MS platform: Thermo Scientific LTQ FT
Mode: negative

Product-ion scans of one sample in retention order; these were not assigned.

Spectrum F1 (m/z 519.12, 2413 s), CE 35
> 475.05|100
> 270.99|82
> 450.08|8
> 449.06|8
> 471.06|3
> 472.04|1

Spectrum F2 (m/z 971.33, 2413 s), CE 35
> 725.06|100
> 707.10|91
> 726.07|30
> 708.13|28
> 677.25|7
> 679.38|3
> 925.10|3
> 678.27|2
> 593.18|2
> 926.11|1
> 926.99|1
> 924.22|1
> 575.03|1
> 922.73|1
> 587.07|1
> 923.45|1

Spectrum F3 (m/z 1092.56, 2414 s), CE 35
> 1046.24|100

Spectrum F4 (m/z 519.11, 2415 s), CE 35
> 475.06|100
> 271.03|92
> 449.10|3
> 450.09|3
> 470.89|1

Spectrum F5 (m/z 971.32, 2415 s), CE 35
> 725.03|100
> 707.10|84
> 726.06|31
> 708.15|24
> 677.27|3
> 925.01|2
> 587.14|2
> 679.32|1
> 678.38|1
> 593.09|1
> 926.13|1
> 575.10|1
> 924.25|1

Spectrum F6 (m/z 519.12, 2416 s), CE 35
> 474.98|100
> 271.04|91
> 450.09|1
> 449.08|1

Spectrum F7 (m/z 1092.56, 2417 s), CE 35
> 1046.28|100

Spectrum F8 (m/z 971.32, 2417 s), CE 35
> 725.04|100
> 707.12|82
> 726.05|30
> 708.18|25
> 677.19|2
> 593.19|2
> 925.19|1
> 587.16|1
> 881.26|1
> 923.40|1
> 927.33|1
> 679.24|1

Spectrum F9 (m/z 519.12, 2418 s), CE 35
> 474.95|100
> 271.01|86
> 476.00|1

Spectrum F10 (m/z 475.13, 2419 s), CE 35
> 270.98|100
> 295.03|38
> 272.01|9
> 312.97|6
> 296.08|5
> 354.82|4
> 325.15|4
> 151.00|4
> 174.93|2
> 457.24|2

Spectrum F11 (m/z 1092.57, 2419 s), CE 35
> 1046.23|100
> 1047.08|1

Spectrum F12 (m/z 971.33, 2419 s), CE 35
> 725.09|100
> 707.06|89
> 726.05|32
> 708.14|26
> 677.31|3
> 924.85|2
> 925.53|2
> 518.82|1
> 587.25|1
> 926.38|1
> 881.27|1

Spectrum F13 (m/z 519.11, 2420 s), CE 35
> 474.95|100
> 271.00|89

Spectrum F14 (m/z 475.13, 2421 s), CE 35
> 271.01|100
> 295.03|39
> 271.99|10
> 313.01|7
> 295.99|6
> 325.02|5
> 151.04|4
> 355.06|4
> 175.05|2
> 457.09|2

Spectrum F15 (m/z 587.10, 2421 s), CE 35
> 540.89|100
> 540.28|24
> 543.01|7
> 500.97|4
> 270.91|3
> 542.17|3
> 563.04|3
> 563.76|2
> 367.09|2
> 519.04|2
> 377.28|2
> 269.06|2
> 538.77|2
> 543.77|2
> 379.36|2
> 314.25|2
> 501.96|1
> 496.67|1

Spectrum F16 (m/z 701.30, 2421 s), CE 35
> 657.05|100
> 658.05|2
> 654.89|1

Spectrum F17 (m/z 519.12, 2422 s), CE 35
> 474.97|100
> 271.02|88
> 475.85|1

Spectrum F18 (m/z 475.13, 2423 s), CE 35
> 270.99|100
> 295.00|36
> 272.02|9
> 313.01|5
> 354.96|5
> 296.07|5
> 325.12|4
> 151.02|3
> 456.96|2
> 175.05|2

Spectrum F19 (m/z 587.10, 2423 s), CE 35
> 540.82|100
> 500.92|6
> 543.17|4
> 271.05|4
> 510.85|2
> 563.07|2
> 269.03|2
> 502.02|2
> 377.25|1
> 542.12|1
> 564.04|1
> 496.82|1
> 313.94|1
> 544.04|1

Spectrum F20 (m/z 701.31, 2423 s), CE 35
> 657.05|100
> 658.06|5
> 678.18|1

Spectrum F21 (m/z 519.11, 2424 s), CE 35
> 474.97|100
> 271.08|88

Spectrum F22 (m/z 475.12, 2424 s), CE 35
> 271.00|100
> 295.01|39
> 272.04|10
> 296.07|7
> 312.98|6
> 325.05|6
> 355.04|4
> 151.07|3
> 457.00|3
> 174.96|3
> 314.09|1

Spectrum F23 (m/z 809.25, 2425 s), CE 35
> 707.07|100
> 708.22|32
> 515.17|9
> 725.12|8
> 575.15|5
> 284.01|3
> 285.06|3
> 516.17|3
> 726.07|3
> 593.20|2
> 659.14|2
> 576.17|2
> 557.16|1
> 762.88|1
> 677.15|1
> 393.03|1

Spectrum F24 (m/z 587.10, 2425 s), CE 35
> 540.76|100
> 543.01|8
> 500.91|8
> 501.85|3
> 269.03|3
> 563.23|2
> 271.11|2
> 543.98|2
> 541.91|1
> 314.09|1
> 539.02|1
> 562.51|1
> 269.98|1
> 518.83|1

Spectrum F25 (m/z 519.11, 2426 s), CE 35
> 474.95|100
> 271.02|83

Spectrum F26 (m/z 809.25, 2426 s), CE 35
> 707.09|100
> 708.22|31
> 725.12|7
> 575.13|4
> 515.35|4
> 283.99|4
> 285.02|3
> 726.25|3
> 593.26|2
> 516.25|2
> 677.20|2
> 255.04|1
> 762.95|1
> 659.20|1
> 576.07|1
> 393.22|1
> 557.27|1

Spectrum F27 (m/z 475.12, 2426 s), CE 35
> 271.00|100
> 295.04|36
> 271.99|8
> 312.98|7
> 295.97|7
> 325.07|5
> 354.94|4
> 151.05|4
> 175.02|3
> 457.06|2

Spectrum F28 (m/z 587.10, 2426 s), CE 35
> 540.73|100
> 543.04|9
> 501.02|4
> 563.25|3
> 269.13|3
> 539.36|2
> 564.16|2
> 270.96|1
> 502.04|1

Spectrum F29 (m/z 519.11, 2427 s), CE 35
> 474.97|100
> 271.06|87
> 475.90|2

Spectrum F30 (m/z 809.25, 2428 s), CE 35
> 707.10|100
> 708.20|32
> 725.08|9
> 575.06|5
> 285.11|3
> 284.06|3
> 593.15|3
> 576.02|2
> 726.07|2
> 677.23|1
> 515.11|1

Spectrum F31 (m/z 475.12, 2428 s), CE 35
> 271.00|100
> 295.05|34
> 271.99|10
> 312.99|8
> 295.97|7
> 324.98|6
> 354.89|5
> 151.03|4
> 457.05|2
> 175.01|2

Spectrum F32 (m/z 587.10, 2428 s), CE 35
> 540.75|100
> 543.10|11
> 501.03|5
> 563.28|5
> 564.56|3
> 271.01|3
> 539.49|2
> 268.94|2
> 541.75|2
> 502.00|1
> 314.12|1
> 562.01|1

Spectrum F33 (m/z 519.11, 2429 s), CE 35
> 475.03|100
> 270.99|93

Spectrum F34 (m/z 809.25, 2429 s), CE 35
> 707.06|100
> 708.15|31
> 725.11|7
> 575.03|4
> 283.93|4
> 285.05|3
> 726.16|3
> 593.13|2
> 576.21|1
> 327.14|1

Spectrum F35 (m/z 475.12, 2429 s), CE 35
> 271.05|100
> 295.06|38
> 272.05|10
> 313.00|7
> 296.17|6
> 354.94|5
> 324.95|4
> 175.04|4
> 151.00|3
> 456.96|3

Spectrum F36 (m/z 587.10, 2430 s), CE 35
> 540.73|100
> 543.12|13
> 500.99|6
> 563.64|3
> 269.18|2
> 562.04|2
> 271.14|2
> 562.81|2
> 502.02|2
> 541.86|2
> 569.20|1
> 367.12|1
> 379.44|1

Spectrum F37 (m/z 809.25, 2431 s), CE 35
> 707.06|100
> 708.05|32
> 725.07|9
> 575.14|5
> 285.10|3
> 283.96|3
> 726.19|3
> 593.12|2
> 677.14|1
> 393.02|1
> 576.19|1
> 587.14|1

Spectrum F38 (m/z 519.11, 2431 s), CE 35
> 475.00|100
> 271.00|87

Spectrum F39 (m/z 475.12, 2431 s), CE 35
> 271.05|100
> 295.04|37
> 272.08|10
> 313.04|6
> 296.06|6
> 325.05|5
> 354.88|4
> 456.98|4
> 150.92|3
> 174.99|2
> 314.13|1

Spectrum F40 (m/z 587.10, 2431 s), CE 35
> 540.74|100
> 543.12|16
> 501.06|8
> 268.96|4
> 563.23|3
> 564.06|3
> 271.00|2
> 502.09|2
> 379.23|1
> 562.18|1
> 541.96|1
> 367.28|1
> 543.97|1

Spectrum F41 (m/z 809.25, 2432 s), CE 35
> 707.04|100
> 708.16|31
> 725.14|8
> 575.08|5
> 283.95|4
> 285.02|3
> 726.15|2
> 593.08|2
> 576.11|1
> 393.01|1
> 255.07|1

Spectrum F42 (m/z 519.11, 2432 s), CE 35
> 474.96|100
> 270.97|93

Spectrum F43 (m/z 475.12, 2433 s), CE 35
> 270.99|100
> 294.97|36
> 271.98|8
> 313.16|6
> 325.01|5
> 295.98|5
> 355.05|4
> 151.00|3
> 174.96|3
> 457.08|2

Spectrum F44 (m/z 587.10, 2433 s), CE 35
> 540.82|100
> 543.25|19
> 540.10|10
> 563.34|4
> 542.07|3
> 500.97|3
> 271.11|2
> 460.91|2
> 564.17|2
> 269.11|2
> 562.43|1
> 567.13|1
> 424.99|1
> 497.01|1
> 503.92|1
> 519.06|1
> 538.72|1
> 502.08|1

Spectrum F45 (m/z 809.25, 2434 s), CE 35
> 707.11|100
> 708.04|31
> 725.08|7
> 575.16|6
> 726.11|3
> 285.12|3
> 284.06|2
> 593.03|2
> 677.02|2
> 576.07|2

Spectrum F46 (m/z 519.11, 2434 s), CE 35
> 475.07|100
> 271.04|85

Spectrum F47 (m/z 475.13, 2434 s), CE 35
> 271.04|100
> 295.01|35
> 272.05|10
> 313.01|6
> 296.10|6
> 324.96|4
> 354.97|4
> 150.91|3
> 175.01|2
> 457.00|2

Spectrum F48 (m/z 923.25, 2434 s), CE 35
> 759.25|100
> 809.15|45
> 760.26|41
> 877.07|29
> 489.27|21
> 879.17|21
> 507.29|16
> 876.04|12
> 878.25|11
> 875.02|10
> 880.10|8
> 761.07|7
> 741.20|5
> 905.19|5
> 903.20|5
> 904.30|5
> 802.26|4
> 723.24|4

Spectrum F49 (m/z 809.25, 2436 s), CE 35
> 707.10|100
> 708.18|31
> 725.05|7
> 575.00|5
> 285.09|4
> 284.08|3
> 593.01|3
> 726.07|2
> 587.07|1
> 677.12|1
> 393.07|1
> 576.04|1

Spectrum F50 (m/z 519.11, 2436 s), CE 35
> 474.97|100
> 271.04|86

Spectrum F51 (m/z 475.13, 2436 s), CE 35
> 270.99|100
> 295.03|35
> 272.01|9
> 313.06|7
> 296.10|5
> 324.99|5
> 354.98|4
> 151.06|3
> 175.10|3
> 457.15|2
> 458.12|1

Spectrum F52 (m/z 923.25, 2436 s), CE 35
> 759.29|100
> 760.26|36
> 809.08|32
> 877.23|19
> 878.12|17
> 507.39|14
> 761.33|12
> 876.49|11
> 879.84|10
> 875.24|9
> 489.40|8
> 879.01|8
> 651.12|8
> 904.29|8
> 762.37|8
> 741.36|7
> 903.00|7
> 598.28|6

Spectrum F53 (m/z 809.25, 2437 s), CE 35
> 707.07|100
> 708.16|33
> 725.12|7
> 575.04|6
> 284.98|4
> 726.12|3
> 593.19|3
> 284.07|2
> 576.07|2
> 587.10|2
> 393.06|1
> 594.02|1
> 677.34|1
> 689.10|1

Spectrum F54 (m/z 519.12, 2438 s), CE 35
> 474.97|100
> 271.00|83
> 473.78|1

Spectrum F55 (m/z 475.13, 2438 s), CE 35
> 271.05|100
> 295.06|33
> 272.04|8
> 313.12|6
> 325.00|5
> 296.07|5
> 354.90|4
> 150.96|3
> 456.92|2
> 458.18|2
> 175.01|2
> 430.18|2
> 415.05|1
> 449.09|1

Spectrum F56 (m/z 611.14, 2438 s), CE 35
> 449.01|100
> 484.98|81
> 450.14|20
> 485.97|19
> 286.96|19
> 323.01|16
> 300.87|6
> 433.08|4
> 288.07|4
> 567.11|4
> 565.03|3
> 324.15|2
> 459.06|1
> 566.04|1
> 563.10|1
> 284.98|1
> 522.99|1
> 586.74|1

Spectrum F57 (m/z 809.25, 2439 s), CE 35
> 707.07|100
> 708.14|33
> 725.12|8
> 575.12|5
> 285.11|4
> 284.05|4
> 726.22|3
> 593.12|2
> 576.08|2
> 594.16|1
> 689.14|1
> 393.00|1
> 763.07|1

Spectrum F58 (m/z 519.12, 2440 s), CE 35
> 474.94|100
> 270.96|84
> 473.09|1

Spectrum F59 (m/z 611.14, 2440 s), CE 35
> 449.09|100
> 485.03|75
> 450.14|21
> 486.01|20
> 287.01|19
> 323.06|14
> 287.93|4
> 459.02|3
> 433.28|3
> 300.97|2
> 324.10|2
> 565.10|2
> 566.91|2
> 566.03|2
> 300.15|2
> 531.23|1
> 176.94|1
> 564.36|1

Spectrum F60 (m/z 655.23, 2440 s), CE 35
> 637.06|100
> 619.02|46
> 638.08|37
> 620.17|15
> 593.93|14
> 484.14|14
> 561.07|11
> 502.11|7
> 543.11|6
> 458.05|5
> 595.21|5
> 562.08|4
> 485.14|4
> 476.00|4
> 327.96|3
> 544.30|3
> 576.11|3
> 503.16|2
